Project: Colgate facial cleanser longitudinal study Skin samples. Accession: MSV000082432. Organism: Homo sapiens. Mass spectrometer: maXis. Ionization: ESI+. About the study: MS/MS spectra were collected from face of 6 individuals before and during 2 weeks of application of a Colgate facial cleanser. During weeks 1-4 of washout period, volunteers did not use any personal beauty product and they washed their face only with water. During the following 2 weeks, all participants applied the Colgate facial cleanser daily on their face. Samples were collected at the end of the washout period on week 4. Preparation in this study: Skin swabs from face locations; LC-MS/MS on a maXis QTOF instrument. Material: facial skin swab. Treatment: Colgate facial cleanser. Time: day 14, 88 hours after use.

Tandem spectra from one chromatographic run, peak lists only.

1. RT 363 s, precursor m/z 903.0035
strong (>30%): 470.9688 901.0080 903.0070
medium (5-30%): 210.9537 217.0005 238.9832 286.9614 288.9585 290.9232 293.0090 301.0155 304.9727 314.9940 318.9498 362.9675 380.9786 394.9629 456.9900 458.9877 472.9633 485.0197 487.0248 488.9828 566.9830 642.9938 825.0031 827.0068 828.9865

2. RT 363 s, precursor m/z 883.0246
strong (>30%): 206.9820 217.0027 293.0114
medium (5-30%): 198.9942 282.9905 295.0077 296.9750 314.9792 325.0016 369.0198 371.0190 401.0087 445.0299 447.0243 805.0164 881.0203 883.0183
weak (<5%): 188.9730 218.0060 284.9840 479.0150 807.0105

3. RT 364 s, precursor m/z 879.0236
strong (>30%): 217.0038 293.0103 879.0239
medium (5-30%): 206.9829 282.9876 294.0081 295.0060 296.9653 314.9764 325.0051 359.0019 369.0137 371.0179 390.9834 401.0071 445.0263 447.0258 498.9911 555.0175 575.2854 803.0166 805.0399 807.0071
weak (<5%): 188.9700 449.0053 467.0008 477.0174 553.0340

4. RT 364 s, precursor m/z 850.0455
strong (>30%): 808.0001 850.0463
medium (5-30%): 272.2570 563.9776 675.9855 808.9940
weak (<5%): 543.9662

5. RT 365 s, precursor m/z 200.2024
strong (>30%): 88.0761 200.2009
medium (5-30%): 121.1031

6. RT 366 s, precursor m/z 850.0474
strong (>30%): 808.0019 850.0472
medium (5-30%): 272.2591 655.9742 675.9839 809.0061
weak (<5%): 245.9394 299.9318 563.9739 810.0016

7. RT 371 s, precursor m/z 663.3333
strong (>30%): 663.3380
medium (5-30%): 365.1315 543.3936 583.4443
weak (<5%): 103.0381 103.0742 111.0743 177.1084 179.0428 184.0703 252.1366 257.2498 281.2419 336.2279 355.2353 368.2182 401.2296 468.2819 544.3893 561.1554 561.4012 563.4147 569.1633 584.3726 584.4568 601.2982 640.3627 661.3983

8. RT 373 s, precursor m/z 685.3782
strong (>30%): 605.4232 606.4265
medium (5-30%): 607.4286

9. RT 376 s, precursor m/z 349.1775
strong (>30%): 349.1826
medium (5-30%): 133.0913 165.1773 198.9750 227.1217 232.0084 269.2336 309.0776 309.1822 324.2213 347.1729 347.2622 347.3748
weak (<5%): 292.7195 292.7508 306.2157

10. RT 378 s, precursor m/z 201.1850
strong (>30%): 201.1868
medium (5-30%): 89.0583 95.0869 101.0641 103.0754 111.0795 117.0870 163.1430 183.1759

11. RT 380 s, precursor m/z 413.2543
strong (>30%): 333.3025 413.2515
medium (5-30%): 89.0608 133.0877 151.0940 334.3059
weak (<5%): 111.1192 134.0866 141.0682 157.0958 161.1275 174.0096 178.1279 189.1646 227.1997 231.0792 239.1804 262.1426 271.2799 272.2610 281.2471 283.1680 295.2606 318.2543 353.1717 361.3222 394.3266 411.4024

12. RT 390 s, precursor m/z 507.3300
strong (>30%): 507.3304
medium (5-30%): 309.2772
weak (<5%): 89.0613 163.1107 166.0852 173.1319 177.1165 178.1112 189.1091 200.0660 211.1685 215.0928 223.1692 253.2227 291.1555 294.2671 310.2697 389.1894 420.2247 426.3768 428.3773 432.2675 446.2917 453.3653 463.1694 463.7101 491.3679 505.3423

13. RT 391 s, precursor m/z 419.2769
strong (>30%): 419.2767
medium (5-30%): 297.2688 417.3591 417.3944
weak (<5%): 166.9414 195.1148 227.1176 240.2290 245.0871 281.2391 283.1809 293.1397 298.2797 359.2919 380.0625 395.1721 399.2808 416.8558 417.2729

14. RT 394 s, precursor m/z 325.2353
strong (>30%): 325.2325
medium (5-30%): 80.0574 87.0448 98.0654 119.0863 137.1317 148.1215 168.0656 174.9883 207.0871 227.1802 257.1379 263.2410 265.2561 283.2704 291.2307 299.1353

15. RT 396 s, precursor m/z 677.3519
strong (>30%): 677.3527
medium (5-30%): 133.0901 177.1185 184.0687 315.2881 325.2766 557.4006 597.4710
weak (<5%): 109.0927 119.0816 157.0994 163.1084 166.0930 169.1190 179.1446 201.1285 211.0923 221.1470 265.1647 277.1627 283.2648 294.1465 302.1964 322.2383 427.2461 465.2382 467.3234 505.3518

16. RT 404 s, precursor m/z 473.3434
strong (>30%): 471.2349 473.3439
medium (5-30%): 195.1218 196.1232 391.3343
weak (<5%): 89.0607 151.1007 192.0892 392.3465 431.3226 471.3766

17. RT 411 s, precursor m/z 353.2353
strong (>30%): 85.1019 99.1061 121.1070 141.1706 165.1591 180.0915 203.1823 222.0469 237.1152 245.2231 263.2352 295.2894 313.2878 331.2938 337.2713 351.2196
medium (5-30%): 211.2394 332.3073

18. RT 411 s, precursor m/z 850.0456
strong (>30%): 413.3273 808.0007 850.0517
medium (5-30%): 355.2875 359.3037 359.9587 414.3206 493.2796 515.2698 675.9813 808.9985
weak (<5%): 243.1293 397.2021 523.9556 655.9696 676.9720

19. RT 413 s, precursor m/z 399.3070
strong (>30%): 399.3070
medium (5-30%): 397.1948
weak (<5%): 137.1277 161.1340 187.0286 255.2274 283.1718 284.0334 296.2950 298.3064 299.2996 301.2885 337.1073 375.2056 381.3150 396.7992 397.3170 397.7654

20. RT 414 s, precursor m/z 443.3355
strong (>30%): 443.3333
medium (5-30%): 309.2827 441.2222
weak (<5%): 93.0680 121.0995 123.0700 125.1352 144.0686 161.1371 175.1088 213.1251 228.0941 231.1392 271.1618 285.1824 288.0899 310.2826 311.2812 327.1685 331.1826 347.2920 373.2194 383.3163 385.2041 399.3390 438.2585 440.3629 441.3351

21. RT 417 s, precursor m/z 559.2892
strong (>30%): 559.2874
medium (5-30%): 479.3932 480.3987
weak (<5%): 95.0496 98.1044 133.0855 177.1095 186.0735 239.0841 283.1150 283.1763 284.1752 285.2819 330.2068 331.2329 348.3237 391.2769 391.3353 402.2389 439.3380 440.3352 455.3403 479.3329 488.3052 501.2241 557.3652

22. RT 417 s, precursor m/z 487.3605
strong (>30%): 487.3598
medium (5-30%): 263.0457 319.1131 375.1729 431.2431
weak (<5%): 95.0868 133.0985 171.1401 189.1148 249.1290 252.1094 261.1450 271.1156 305.1389 320.1114 322.1857 376.1765 394.1870 423.2330 428.1836 432.2378 438.2383 466.3322 468.3457 473.2585 485.3013 485.3581 485.4133

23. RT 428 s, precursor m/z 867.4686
strong (>30%): 867.4738
medium (5-30%): 145.1009 173.1413 181.0424 201.1577 205.1208 245.1412 284.2616 289.0895 307.2285 345.1900 348.2221 383.3135 387.2465 441.2442 449.2911 449.3185 457.2817 465.3791 473.1684 525.2760 659.4597 747.5252 766.5406 767.5327 780.9863 823.4664 865.5338

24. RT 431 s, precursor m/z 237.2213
strong (>30%): 237.2239
medium (5-30%): 95.0873 149.1278 163.1451 198.0012 219.2117
weak (<5%): 220.2077

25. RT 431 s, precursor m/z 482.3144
strong (>30%): 89.0565 97.1022 111.0412 133.0866 139.0315 154.0947 155.1012 188.1067 195.1251 223.0689 226.1402 232.1243 250.2050 253.1102 289.1044 298.1931 340.2854 368.1758 371.0941 373.2707 381.2837 387.2480 393.2085 441.2184 442.2336 466.2698 479.3247 482.3187

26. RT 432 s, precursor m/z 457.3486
strong (>30%): 457.3496
medium (5-30%): 361.3302
weak (<5%): 95.0835 117.0974 132.1066 145.1204 151.0938 163.1197 165.0821 187.1485 191.1812 203.1713 229.1572 243.2168 245.0957 253.1414 267.1555 314.1648 317.1074 323.2968 339.3077 378.3553 398.3242 420.2083 454.1764 455.3038 455.3596 455.3898

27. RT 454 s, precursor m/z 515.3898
strong (>30%): 515.3905
medium (5-30%): 513.3443
weak (<5%): 81.0338 97.0983 99.1159 135.1160 149.0956 177.1176 194.1172 211.0972 215.1412 221.2191 231.1300 250.1535 257.2520 258.2427 275.1106 297.2474 330.2072 334.1737 339.2540 373.2649 441.3227 444.3218 453.3402 497.3516 512.2084 512.3646

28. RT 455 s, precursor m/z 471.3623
strong (>30%): 469.3119 471.3663
weak (<5%): 95.0885 111.0793 117.0918 145.0647 172.1084 177.1159 195.0968 217.2090 219.1253 229.1964 249.1467 279.1618 293.2140 298.2808 305.1802 309.2774 310.2742 319.2991 347.0969 377.2258 391.3220 409.3225 423.3109 454.3205 469.2513

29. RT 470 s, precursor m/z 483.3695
strong (>30%): 483.3750
medium (5-30%): 227.1314 467.3702 481.3568
weak (<5%): 97.1050 109.1020 123.0835 133.0898 171.1022 173.1110 179.1062 182.0988 189.1117 238.1270 239.1311 239.2404 240.1530 249.1511 260.2003 300.0896 337.3263 373.0873 411.3060 428.3235 439.3462 443.1300 448.4236 468.1141

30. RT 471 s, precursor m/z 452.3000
strong (>30%): 82.9448 98.1037 113.1308 133.0883 159.1084 171.0963 175.1312 176.1241 177.1123 188.1509 197.1081 206.1247 231.1712 232.1300 241.1829 247.1296 253.1166 283.2750 319.3294 361.3171 397.3025 408.3792 409.3030 409.3922 419.3293 433.2840 450.3434 450.3862

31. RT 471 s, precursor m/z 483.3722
strong (>30%): 481.3608 483.3750
medium (5-30%): 125.0991 189.1098 480.3764
weak (<5%): 89.0649 121.1005 193.0834 231.1744 239.2395 267.0197 311.1507 313.2534 341.0836 356.3268 364.1931 369.2910 389.3130 411.3107 424.2308 435.3754 436.3765 439.2856 444.2746 445.2671 445.3196 463.3977 481.3091

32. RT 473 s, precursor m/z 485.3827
strong (>30%): 485.3793
medium (5-30%): 482.3603 482.4178 483.3771
weak (<5%): 85.0269 111.0858 125.1347 133.0850 170.0573 191.1690 199.1239 209.0820 209.1105 241.1998 307.2405 367.3289 383.1645 383.3544 385.2621 390.2495 397.2831 411.2991 415.2393 425.3608 439.3651 441.3406 483.2427 483.4216

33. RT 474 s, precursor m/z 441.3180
strong (>30%): 441.3185
weak (<5%): 109.1052 123.1183 133.0896 141.1257 165.0885 166.9944 177.1182 179.1761 183.0633 189.1658 191.1775 196.1321 215.1766 217.2002 247.1703 271.1218 303.1624 313.3094 329.2433 358.1989 384.3241 397.9721 421.3407 423.3442 425.3746 439.3257 439.3703

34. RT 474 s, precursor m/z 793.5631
strong (>30%): 793.5674
medium (5-30%): 175.1308 180.1122 184.0715 293.1587 449.3246 468.2581 705.5135 716.4725 790.5574 791.5147
weak (<5%): 164.9183 207.1437 227.1292 269.2207 307.1864 341.2704 353.2031 421.1975 424.3556 437.3867 445.2243 478.3365 563.3579 635.5738 664.4529 775.5896 791.5592

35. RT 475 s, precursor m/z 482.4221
strong (>30%): 482.4155
medium (5-30%): 109.0675 117.0888 161.0995 169.1106 177.0533 195.1387 205.2504 227.1004 233.1463 240.1453 254.0834 281.2642 382.2922 383.2791 409.3578 424.3388 443.2874 463.3834 464.3846 476.3228 480.3329

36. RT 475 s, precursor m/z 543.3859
strong (>30%): 543.3864
medium (5-30%): 233.1226
weak (<5%): 103.0742 150.1293 171.1490 177.1106 216.1302 223.1303 227.1290 237.1400 246.1618 251.0224 253.0888 313.2699 327.1890 341.2945 352.1809 355.1551 383.3202 400.2905 411.3541 413.1766 428.3340 469.3423 483.3478 484.3647 540.4589 541.3804

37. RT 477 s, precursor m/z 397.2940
strong (>30%): 397.2932
medium (5-30%): 175.1511
weak (<5%): 153.1251 183.1083 185.1296 193.1887 223.1699 229.1931 250.2501 273.2147 296.2848 337.2793 350.1958 353.3319 395.3543

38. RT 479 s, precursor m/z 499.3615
strong (>30%): 497.3584 499.3647
medium (5-30%): 99.0452 107.0736 136.1152 151.0961 159.1293 195.1233 217.1453 226.9445 242.2149 243.2088 296.2013 313.3221 381.2957 382.2821 407.3565 413.3022 419.3665 425.3325 426.3499 435.1275 436.1313 442.3291 457.3597 480.4334 481.4039 484.4055

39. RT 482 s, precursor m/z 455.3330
strong (>30%): 455.3334
medium (5-30%): 147.1185 183.1327 219.1285 237.1128 271.2434 289.0884 345.1621 369.2765 381.2971 391.3600 395.3033 453.3275
weak (<5%): 268.2983 367.2956 382.2480 395.9831 449.2952

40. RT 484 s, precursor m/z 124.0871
strong (>30%): 124.0875
weak (<5%): 105.9550

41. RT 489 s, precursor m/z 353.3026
strong (>30%): 353.2988
medium (5-30%): 80.9484 306.1272 331.3000 351.2230
weak (<5%): 156.0667 237.2011 311.1518 312.3211 337.2043 349.3218 350.4178

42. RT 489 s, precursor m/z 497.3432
strong (>30%): 497.3406
medium (5-30%): 82.9467 88.0443 123.1184 137.0536 207.1091 215.0984 275.9832 309.1419 343.2980 377.2083 378.3381 416.2587 421.2253 423.2733 449.3760 494.3696 494.5549 494.9896 495.3258 495.3636
weak (<5%): 187.1110 297.2384 325.1944 469.3819 477.3761 495.1029 495.2743

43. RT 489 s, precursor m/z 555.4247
strong (>30%): 555.4173
medium (5-30%): 109.0602 117.0894 161.1350 181.0693 203.1484 228.1987 235.1328 241.1730 262.1505 267.0068 268.2575 277.1670 293.2082 363.3563 371.0951 393.3516 395.3577 520.3290 521.4000 537.3804 537.4218 538.4708 540.4464 542.4072 552.4449 553.3616 553.4297

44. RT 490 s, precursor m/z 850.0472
strong (>30%): 807.9904 850.0421
medium (5-30%): 151.1060 175.1078 245.9365 255.9466 299.9406 315.9367 327.1853 340.9427 348.9706 361.2534 411.3582 471.9774 518.3198 521.1514 522.3033 543.9590 597.3837 675.9755 695.9742 703.4811 809.0081 829.5667 847.5206 847.5887 848.4905 848.5199

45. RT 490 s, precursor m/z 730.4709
strong (>30%): 96.9176 160.1116 177.1111 184.8882 185.1397 187.0087 188.1005 209.1539 214.1138 221.1366 243.1587 254.1408 289.1757 293.1721 311.2870 385.2290 413.2939 455.2539 459.2828 471.3157 503.3153 539.4207 614.3557 616.4210 686.4487 691.4680 698.5011 727.9952

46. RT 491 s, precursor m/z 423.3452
strong (>30%): 423.3446
medium (5-30%): 81.0666 97.0664 132.1091 209.1395 213.1565 217.1983 219.9788 267.2819 283.2481 296.2403 307.1496 311.0587 408.3653 421.3733
weak (<5%): 127.1114 175.1513 182.9875 199.0263 231.2147 292.1332 295.1572 341.2309 341.2693 407.3562 421.1326 421.2341 421.3193

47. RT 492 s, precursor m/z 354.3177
strong (>30%): 331.3062 354.3140
medium (5-30%): 99.0615 101.0421 101.0596 181.1223 256.1424 295.2821 332.3113 334.1992 352.2200
weak (<5%): 159.1191

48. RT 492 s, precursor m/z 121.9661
strong (>30%): 121.9666
weak (<5%): 103.9556

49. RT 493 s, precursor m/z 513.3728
strong (>30%): 513.3776
medium (5-30%): 511.3910
weak (<5%): 111.0405 123.0808 137.0664 183.0932 203.0359 207.1035 207.1331 211.0967 217.1200 233.1435 251.1371 255.1160 266.2445 290.2865 297.2171 337.2867 345.2456 355.2610 355.7262 377.3264 415.2676 430.3099 452.3836 456.2986 460.3065 475.2955

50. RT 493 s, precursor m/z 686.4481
strong (>30%): 117.0906 177.1107 686.4497
medium (5-30%): 99.0747 115.0775 117.0356 175.1299 179.1400 189.1185 213.1097 229.0686 233.1761 243.8985 291.2107 309.1935 341.3161 383.2355 389.2571 415.2361 423.3123 428.3282 459.2824 481.3991 483.3748 484.3690 653.4349 653.4769 684.4266

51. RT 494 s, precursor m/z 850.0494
strong (>30%): 808.0007 850.0449
medium (5-30%): 175.1075 227.9312 245.9382 248.9160 313.2935 319.9178 320.9192 451.3505 483.3322 583.9740 675.9805 794.5742 809.0045 847.5566
weak (<5%): 219.1666 255.1163 267.0140 295.2311 299.9297 333.1646 359.0223 390.2699 431.9467 458.3759 621.4308 848.5413
